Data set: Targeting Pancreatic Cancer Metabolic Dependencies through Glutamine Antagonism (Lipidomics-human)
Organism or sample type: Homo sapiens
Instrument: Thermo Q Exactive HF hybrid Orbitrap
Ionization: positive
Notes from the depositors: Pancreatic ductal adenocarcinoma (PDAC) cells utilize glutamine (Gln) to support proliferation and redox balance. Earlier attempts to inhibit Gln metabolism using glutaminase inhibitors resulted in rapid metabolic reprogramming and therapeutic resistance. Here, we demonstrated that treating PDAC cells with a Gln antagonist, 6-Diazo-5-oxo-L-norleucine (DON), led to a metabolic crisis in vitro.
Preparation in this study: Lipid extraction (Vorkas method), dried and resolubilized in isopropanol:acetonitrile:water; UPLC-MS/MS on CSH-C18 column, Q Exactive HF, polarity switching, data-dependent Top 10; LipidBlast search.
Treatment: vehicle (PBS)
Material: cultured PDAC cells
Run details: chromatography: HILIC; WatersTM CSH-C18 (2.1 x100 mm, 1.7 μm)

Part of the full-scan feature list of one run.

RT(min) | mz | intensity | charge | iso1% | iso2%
14.00 | 203.172 | 3.3e4 | - | - | -
14.00 | 139.123 | 1.8e4 | - | - | -
14.02 | 236.897 | 7.4e4 | - | - | -
14.02 | 203.276 | 3.3e4 | - | - | -
14.02 | 236.953 | 2.1e4 | - | - | -
14.04 | 171.960 | 1.7e5 | - | - | -
14.04 | 96.958 | 1.3e5 | - | - | -
14.04 | 136.950 | 5.8e4 | - | - | -
14.04 | 170.926 | 4.6e4 | - | - | -
14.04 | 198.063 | 2.5e4 | - | - | -
14.04 | 263.910 | 1.9e4 | - | - | -
14.07 | 202.922 | 1.1e5 | - | - | -
14.07 | 164.067 | 7.2e4 | - | - | -
14.07 | 212.986 | 6.3e4 | - | - | -
14.07 | 304.937 | 6.0e4 | - | - | -
14.07 | 143.011 | 3.2e4 | - | - | -
14.07 | 121.509 | 1.9e4 | - | - | -
14.09 | 162.929 | 1.2e5 | - | - | -
14.09 | 211.952 | 3.5e4 | - | - | -
14.09 | 144.928 | 3.3e4 | - | - | -
14.09 | 138.988 | 2.2e4 | - | - | -
14.09 | 268.893 | 2.0e4 | - | - | -
14.11 | 121.488 | 2.6e4 | - | - | -
14.14 | 203.956 | 3.8e4 | - | - | -
14.14 | 302.869 | 2.0e4 | - | - | -
14.16 | 217.950 | 2.5e4 | - | - | -
14.16 | 204.901 | 2.4e4 | - | - | -
14.16 | 404.025 | 1.8e4 | - | - | -
14.18 | 300.202 | 1.9e4 | - | - | -
14.21 | 121.530 | 2.5e4 | - | - | -
14.23 | 77.754 | 2.1e4 | - | - | -
14.23 | 74.109 | 2.1e4 | - | - | -
14.28 | 77.777 | 2.1e4 | - | - | -
14.32 | 238.038 | 9.1e4 | - | - | -
14.35 | 77.755 | 1.8e4 | - | - | -
14.37 | 77.778 | 2.2e4 | - | - | -
14.37 | 484.276 | 1.8e4 | - | - | -
14.40 | 277.103 | 2.0e4 | - | - | -
14.40 | 124.041 | 1.9e4 | - | - | -
14.42 | 308.081 | 5.3e4 | 2 | 24 | -
14.44 | 74.109 | 8.4e4 | - | - | -
14.44 | 212.151 | 4.5e4 | - | - | -
14.44 | 651.105 | 3.0e4 | 1 | 27 | -
14.44 | 675.072 | 3.0e4 | 1 | 27 | 73
14.44 | 444.031 | 1.9e4 | - | - | -
14.47 | 635.140 | 5.1e4 | 1 | 24 | -
14.47 | 326.056 | 5.0e4 | 2 | 24 | -
14.47 | 121.486 | 2.5e4 | - | - | -
14.51 | 345.030 | 2.6e4 | - | - | -
14.51 | 615.154 | 2.4e4 | - | - | -
14.54 | 114.128 | 4.4e4 | - | - | -
14.56 | 121.487 | 2.2e4 | - | - | -
14.56 | 121.532 | 1.9e4 | - | - | -
14.58 | 74.109 | 1.0e5 | - | - | -
14.58 | 249.072 | 3.6e4 | - | - | -
14.58 | 263.087 | 2.6e4 | - | - | -
14.60 | 238.889 | 2.3e4 | - | - | -
14.65 | 121.529 | 2.7e4 | - | - | -
14.68 | 121.531 | 2.5e4 | - | - | -
14.72 | 104.127 | 4.3e4 | - | - | -
14.72 | 75.094 | 2.4e4 | - | - | -
14.77 | 77.755 | 2.1e4 | - | - | -
14.79 | 144.113 | 3.2e4 | - | - | -
14.79 | 376.820 | 2.8e4 | - | - | -
14.79 | 121.488 | 2.6e4 | - | - | -
14.82 | 212.150 | 5.2e4 | - | - | -
14.82 | 121.531 | 2.7e4 | - | - | -
14.82 | 84.045 | 1.9e4 | - | - | -
14.84 | 262.888 | 6.5e4 | - | - | -
14.84 | 371.864 | 3.3e4 | - | - | -
14.84 | 77.777 | 2.2e4 | - | - | -
14.84 | 195.959 | 1.9e4 | - | - | -
14.84 | 262.051 | 1.8e4 | - | - | -
14.86 | 292.942 | 1.6e5 | - | - | -
14.86 | 297.897 | 1.2e5 | - | - | -
14.86 | 212.041 | 5.4e4 | - | - | -
14.86 | 366.909 | 4.5e4 | - | - | -
14.86 | 236.985 | 3.7e4 | - | - | -
14.86 | 338.924 | 3.7e4 | - | - | -
14.86 | 870.180 | 2.5e4 | - | - | -
14.86 | 77.754 | 2.1e4 | - | - | -
14.86 | 268.104 | 1.8e4 | - | - | -
14.88 | 212.152 | 6.0e4 | - | - | -
14.88 | 104.127 | 5.8e4 | - | - | -
14.88 | 214.099 | 2.9e4 | - | - | -
14.88 | 177.948 | 2.7e4 | - | - | -
14.88 | 417.846 | 2.6e4 | - | - | -
14.90 | 284.197 | 6.4e4 | - | - | -
14.90 | 104.088 | 6.3e4 | - | - | -
14.90 | 77.778 | 2.0e4 | - | - | -
14.93 | 212.039 | 5.3e4 | - | - | -
14.93 | 319.879 | 3.4e4 | - | - | -
14.95 | 198.896 | 2.7e4 | - | - | -
14.95 | 217.941 | 2.0e4 | - | - | -
14.95 | 376.870 | 1.9e4 | - | - | -
14.97 | 240.957 | 1.3e5 | - | - | -
14.97 | 164.921 | 8.1e4 | - | - | -
14.97 | 239.923 | 5.1e4 | - | - | -
14.97 | 199.930 | 4.8e4 | - | - | -
14.97 | 274.932 | 4.1e4 | - | - | -
